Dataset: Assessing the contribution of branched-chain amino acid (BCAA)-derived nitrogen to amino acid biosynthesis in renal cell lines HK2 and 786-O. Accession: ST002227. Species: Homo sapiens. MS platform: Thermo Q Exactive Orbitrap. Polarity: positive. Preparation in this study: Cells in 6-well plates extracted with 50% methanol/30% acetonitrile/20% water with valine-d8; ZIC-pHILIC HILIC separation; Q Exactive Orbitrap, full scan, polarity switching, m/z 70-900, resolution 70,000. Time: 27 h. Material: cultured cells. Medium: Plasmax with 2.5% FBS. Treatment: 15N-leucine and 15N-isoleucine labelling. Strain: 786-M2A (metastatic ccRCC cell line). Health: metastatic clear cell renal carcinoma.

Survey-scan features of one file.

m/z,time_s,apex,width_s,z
94.065,227,1.2e5,30,-
145.097,227,8.8e4,26,-
112.112,229,5.7e5,12,1
164.091,229,5.0e5,13,-
146.081,229,4.5e5,14,-
198.087,229,2.6e5,21,-
142.086,229,1.5e5,41,-
213.093,229,1.3e5,28,-
348.028,230,9.2e4,42,-
270.180,230,8.9e4,18,-
219.097,231,2.1e5,15,-
137.045,231,2.0e5,10,-
159.027,231,1.6e5,14,-
250.987,231,9.5e4,26,-
112.070,231,8.9e4,19,-
171.076,233,2.6e5,17,-
263.167,234,1.5e5,22,-
212.105,234,9.0e4,12,-
148.096,235,1.8e5,20,-
217.117,235,1.6e5,36,-
274.909,235,9.6e4,19,-
215.164,235,8.9e4,20,-
136.075,236,8.0e5,6,-
187.107,236,2.6e5,24,-
201.123,236,1.5e5,29,-
262.164,238,1.2e6,22,-
141.113,238,1.1e6,6,-
405.198,239,2.8e5,64,1
133.105,239,2.7e5,6,-
413.265,239,1.6e5,27,-
348.989,239,1.5e5,13,-
614.482,239,1.1e5,32,-
102.066,240,3.0e5,11,-
309.203,240,2.9e5,23,1
350.986,240,1.4e5,13,-
316.187,240,9.9e4,24,-
84.044,242,1.2e6,9,1
121.072,242,2.3e5,11,-
113.047,242,1.0e5,15,-
112.050,243,1.1e6,18,1
